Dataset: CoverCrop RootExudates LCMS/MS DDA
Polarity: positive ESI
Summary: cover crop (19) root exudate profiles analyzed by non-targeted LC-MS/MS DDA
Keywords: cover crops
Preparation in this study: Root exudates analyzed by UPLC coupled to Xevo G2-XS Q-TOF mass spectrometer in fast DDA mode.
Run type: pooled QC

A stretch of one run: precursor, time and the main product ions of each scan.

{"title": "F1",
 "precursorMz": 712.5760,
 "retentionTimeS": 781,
 "data": [[676.526, 86], [668.533, 249], [667.539, 397], [623.490, 139], [572.564, 83], [415.271, 225], [415.253, 70], [386.371, 99], [385.369, 257], [341.342, 422], [327.202, 91], [265.166, 72], [253.295, 93], [177.117, 671], [177.108, 219], [133.087, 1000], [127.149, 90], [117.097, 78], [117.091, 167], [117.085, 104], [89.064, 470], [89.058, 450]]}

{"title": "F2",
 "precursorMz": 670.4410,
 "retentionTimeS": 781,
 "data": [[670.451, 1000], [656.477, 8], [637.594, 9], [628.894, 7], [612.034, 8], [609.903, 7], [589.930, 9], [582.411, 9], [545.392, 10], [535.660, 10], [462.044, 7], [459.342, 17], [369.231, 9], [353.231, 8], [301.086, 9], [259.128, 7], [185.132, 7], [177.108, 7], [151.082, 7], [106.038, 7]]}

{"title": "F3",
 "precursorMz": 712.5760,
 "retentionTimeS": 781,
 "data": [[668.534, 258], [667.543, 681], [667.515, 160], [613.405, 111], [415.258, 203], [385.373, 170], [341.347, 394], [309.201, 88], [309.190, 167], [297.327, 130], [265.173, 95], [265.161, 117], [253.301, 70], [248.267, 71], [221.139, 215], [219.124, 80], [177.115, 519], [134.091, 73], [133.088, 1000], [133.080, 230], [89.064, 167], [89.059, 391]]}

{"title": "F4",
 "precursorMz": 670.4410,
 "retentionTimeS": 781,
 "data": [[636.391, 303], [625.547, 250], [596.408, 500], [538.480, 329], [517.107, 276], [467.277, 434], [447.311, 658], [443.340, 342], [399.471, 342], [276.162, 368], [266.988, 263], [233.176, 250], [176.150, 329], [174.008, 276], [151.085, 618], [134.089, 329], [121.037, 842], [104.114, 276], [99.121, 263], [89.058, 250], [87.048, 1000], [85.105, 342]]}

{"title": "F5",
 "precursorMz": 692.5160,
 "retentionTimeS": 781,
 "data": [[683.404, 353], [670.935, 294], [650.930, 247], [601.707, 271], [434.307, 353], [404.129, 294], [282.118, 1000], [239.143, 259], [233.169, 247], [179.109, 306], [135.111, 235], [118.101, 318], [117.096, 259]]}

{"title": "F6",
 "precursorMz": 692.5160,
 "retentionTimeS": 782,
 "data": [[658.486, 758], [597.396, 727], [504.782, 697], [471.334, 788], [295.707, 970], [279.173, 727], [175.137, 1000]]}

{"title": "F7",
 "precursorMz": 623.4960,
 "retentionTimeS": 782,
 "data": [[579.504, 99], [579.474, 178], [535.469, 85], [517.150, 85], [492.339, 94], [421.287, 91], [396.333, 89], [371.224, 98], [297.168, 144], [283.190, 96], [221.144, 172], [221.136, 94], [210.124, 222], [177.121, 111], [177.112, 511], [134.090, 195], [133.089, 1000], [133.082, 387], [117.098, 89], [89.059, 652], [85.098, 104], [57.071, 96]]}

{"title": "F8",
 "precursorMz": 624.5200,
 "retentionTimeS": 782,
 "data": [[579.484, 350], [535.465, 171], [435.245, 126], [385.376, 127], [341.339, 260], [327.205, 150], [297.316, 124], [253.315, 95], [221.142, 182], [189.159, 100], [178.117, 195], [177.115, 157], [177.109, 105], [134.095, 126], [133.093, 194], [133.084, 1000], [125.129, 106], [112.129, 108], [90.067, 153], [89.064, 273], [89.058, 936], [83.079, 105]]}

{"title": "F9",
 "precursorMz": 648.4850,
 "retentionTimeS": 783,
 "data": [[638.681, 450], [635.316, 525], [630.737, 650], [619.408, 450], [609.211, 500], [608.279, 475], [586.405, 450], [582.464, 600], [494.389, 450], [479.414, 700], [466.459, 500], [465.858, 800], [438.802, 1000], [406.778, 500], [361.208, 500], [333.202, 725], [324.152, 750], [305.260, 550]]}

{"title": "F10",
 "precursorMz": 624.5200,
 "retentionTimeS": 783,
 "data": [[580.506, 240], [580.487, 184], [579.482, 550], [505.396, 80], [385.374, 80], [342.343, 71], [341.342, 243], [328.214, 71], [327.205, 463], [283.176, 117], [239.147, 71], [221.138, 71], [177.123, 184], [177.111, 509], [169.199, 80], [167.189, 64], [133.088, 1000], [117.091, 119], [89.068, 116], [89.059, 503], [85.102, 96], [69.045, 106]]}

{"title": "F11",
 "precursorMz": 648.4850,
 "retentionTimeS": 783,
 "data": [[620.437, 600], [614.895, 546], [609.391, 673], [606.784, 327], [606.386, 636], [560.392, 327], [533.910, 527], [528.943, 436], [493.278, 418], [488.203, 1000], [480.265, 473], [474.720, 636], [368.154, 473], [363.122, 436], [340.063, 327], [319.151, 364], [263.102, 364], [246.109, 364], [113.076, 436]]}

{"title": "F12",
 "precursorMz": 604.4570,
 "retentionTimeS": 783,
 "data": [[586.341, 296], [573.160, 254], [563.324, 338], [548.311, 338], [527.487, 1000], [489.396, 282], [419.999, 254], [400.250, 282], [309.202, 564], [309.071, 268], [273.105, 254], [269.142, 310], [262.154, 282], [261.247, 366], [225.036, 310], [207.150, 733], [197.102, 324], [194.109, 324], [185.010, 254], [147.064, 254], [145.075, 465]]}

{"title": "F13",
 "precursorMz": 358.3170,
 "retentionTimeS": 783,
 "data": [[321.384, 367], [317.164, 572], [145.102, 470], [116.052, 1000]]}

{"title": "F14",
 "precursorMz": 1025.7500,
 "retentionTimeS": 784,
 "data": [[1025.762, 1000], [993.085, 89], [992.585, 106], [985.903, 89], [981.528, 110], [934.113, 76], [890.905, 76], [862.686, 102], [839.556, 106], [755.720, 85], [747.024, 93], [699.480, 119], [681.403, 85], [517.348, 110], [506.875, 85], [292.217, 85]]}

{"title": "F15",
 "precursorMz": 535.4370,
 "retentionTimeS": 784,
 "data": [[518.288, 59], [496.297, 130], [491.434, 181], [457.339, 59], [454.985, 82], [454.828, 59], [450.284, 76], [413.811, 62], [377.302, 59], [352.368, 79], [283.180, 62], [267.269, 76], [249.160, 68], [177.125, 295], [177.111, 71], [151.105, 122], [133.089, 106], [133.084, 362], [117.089, 65], [89.062, 1000], [71.085, 57], [57.072, 110]]}

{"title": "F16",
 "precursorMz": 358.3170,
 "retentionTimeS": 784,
 "data": [[358.314, 500], [318.169, 500], [301.148, 725], [274.209, 475], [260.096, 550], [243.134, 475], [116.053, 1000], [99.037, 550]]}

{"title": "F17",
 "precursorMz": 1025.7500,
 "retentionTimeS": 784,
 "data": [[1025.735, 1000], [980.273, 22], [944.947, 29], [801.396, 22], [745.511, 22], [701.002, 22], [654.976, 22], [594.798, 24], [568.366, 36], [559.112, 21], [542.452, 20], [540.960, 22], [357.059, 23], [339.229, 30]]}

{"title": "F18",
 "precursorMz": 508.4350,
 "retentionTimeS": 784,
 "data": [[491.441, 60], [467.361, 97], [342.345, 58], [340.267, 64], [325.199, 52], [239.155, 150], [239.147, 56], [221.141, 48], [195.120, 163], [177.115, 387], [169.197, 95], [155.182, 48], [151.105, 95], [142.052, 44], [133.087, 1000], [117.089, 46], [113.134, 50], [111.118, 54], [89.060, 611], [85.098, 135], [83.091, 42], [71.088, 163]]}

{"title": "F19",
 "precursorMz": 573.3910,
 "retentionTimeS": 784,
 "data": [[568.353, 439], [557.298, 421], [533.367, 316], [517.615, 351], [500.074, 421], [488.421, 316], [455.339, 386], [443.413, 1000], [399.191, 421], [362.275, 316], [353.921, 439], [340.269, 404], [338.276, 456], [315.824, 368], [246.203, 333], [231.140, 492], [177.124, 351], [135.086, 474], [89.057, 544]]}

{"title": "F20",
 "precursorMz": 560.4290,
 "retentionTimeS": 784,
 "data": [[526.317, 358], [503.412, 1000], [457.406, 313], [437.813, 671], [434.742, 597], [403.287, 269], [402.378, 313], [398.350, 641], [380.279, 298], [360.233, 403], [358.309, 328], [357.153, 269], [353.325, 269], [327.196, 328], [281.841, 433], [213.112, 269], [203.882, 328], [181.125, 940], [175.122, 313], [175.105, 269], [147.069, 537], [115.080, 269]]}

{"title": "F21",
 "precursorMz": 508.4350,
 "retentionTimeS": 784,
 "data": [[491.428, 78], [490.051, 37], [341.338, 152], [239.160, 310], [239.145, 111], [195.122, 119], [177.116, 86], [177.107, 84], [175.141, 45], [151.095, 56], [134.088, 59], [133.088, 1000], [125.131, 60], [117.094, 85], [117.088, 63], [99.119, 195], [97.102, 55], [89.060, 994], [87.048, 125], [85.109, 52], [85.101, 39], [83.084, 40]]}

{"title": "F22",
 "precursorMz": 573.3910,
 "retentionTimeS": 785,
 "data": [[539.819, 445], [517.168, 422], [515.372, 689], [491.878, 400], [476.029, 978], [468.812, 467], [450.251, 445], [446.423, 533], [388.240, 644], [385.146, 733], [333.194, 578], [328.214, 467], [263.161, 533], [251.171, 1000], [208.138, 400], [173.108, 733], [157.117, 533], [154.099, 911], [133.084, 445], [103.047, 822]]}

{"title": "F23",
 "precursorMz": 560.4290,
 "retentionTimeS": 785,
 "data": [[542.474, 458], [537.700, 417], [525.334, 438], [445.943, 521], [405.847, 687], [401.922, 542], [337.202, 500], [330.171, 521], [320.182, 521], [317.208, 417], [302.211, 396], [281.055, 500], [281.040, 375], [255.157, 458], [247.197, 375], [242.151, 500], [240.871, 375], [199.037, 1000], [193.086, 500], [132.079, 521], [108.091, 521]]}

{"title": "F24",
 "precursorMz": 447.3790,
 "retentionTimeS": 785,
 "data": [[431.108, 128], [407.334, 296], [406.339, 201], [319.120, 88], [317.194, 91], [273.130, 76], [248.110, 134], [245.077, 67], [223.060, 91], [222.107, 64], [195.127, 134], [151.096, 260], [142.965, 70], [133.096, 204], [133.087, 1000], [127.147, 67], [125.020, 73], [107.076, 73], [107.070, 125], [89.061, 981], [85.103, 58], [83.089, 213]]}

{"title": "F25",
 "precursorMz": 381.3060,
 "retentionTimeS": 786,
 "data": [[332.350, 535], [326.172, 257], [295.170, 208], [293.134, 208], [285.311, 1000], [284.279, 208], [267.127, 337], [263.162, 178], [199.030, 208], [165.092, 238], [165.053, 238], [151.078, 178], [137.132, 228], [135.117, 446], [123.088, 416]]}

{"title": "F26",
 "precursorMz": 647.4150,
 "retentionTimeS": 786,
 "data": [[647.423, 1000], [629.534, 48], [614.878, 40], [601.473, 43], [573.377, 47], [566.994, 97], [555.348, 42], [549.464, 40], [539.836, 54], [519.396, 36], [468.226, 38], [450.324, 33], [439.269, 33], [422.426, 35], [413.237, 42], [382.334, 33], [381.331, 33], [371.263, 31], [365.154, 31], [359.241, 31], [344.658, 52], [271.147, 31]]}

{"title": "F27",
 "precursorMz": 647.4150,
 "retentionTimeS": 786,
 "data": [[630.493, 367], [607.375, 367], [606.377, 1000], [601.396, 367], [570.703, 367], [563.298, 367], [519.295, 367], [476.348, 367], [439.799, 449], [403.262, 653], [390.275, 490], [377.033, 469], [373.198, 408], [297.168, 367], [268.962, 510], [267.179, 551], [245.115, 408], [195.208, 367], [178.087, 612]]}

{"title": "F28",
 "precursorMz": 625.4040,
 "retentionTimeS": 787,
 "data": [[597.400, 543], [588.665, 413], [581.467, 978], [580.505, 717], [562.505, 456], [541.257, 435], [513.335, 435], [458.354, 478], [419.235, 543], [386.186, 521], [317.071, 1000], [311.020, 608], [253.018, 869], [230.055, 478], [187.119, 608], [175.141, 391], [172.119, 587], [172.102, 391], [168.113, 435], [109.030, 717]]}

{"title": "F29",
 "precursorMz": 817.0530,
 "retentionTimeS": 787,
 "data": [[817.043, 1000], [813.013, 37], [768.504, 48], [724.491, 54], [704.368, 81], [699.986, 39], [699.450, 85], [671.419, 50], [665.565, 41], [603.274, 70], [597.321, 39], [502.738, 39], [449.285, 62], [349.239, 52], [303.230, 46], [292.218, 46], [222.101, 50], [125.838, 64], [117.090, 46], [115.076, 35], [83.095, 46], [59.054, 45]]}

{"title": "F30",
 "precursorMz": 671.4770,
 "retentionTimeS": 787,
 "data": [[666.403, 517], [614.446, 350], [598.422, 417], [593.871, 567], [590.973, 400], [558.030, 500], [529.379, 367], [504.300, 367], [497.029, 367], [462.433, 417], [459.261, 383], [447.289, 467], [417.276, 800], [381.204, 367], [369.365, 350], [352.232, 1000], [352.215, 467], [285.117, 600], [175.137, 350], [159.101, 333], [133.084, 884], [52.904, 500]]}
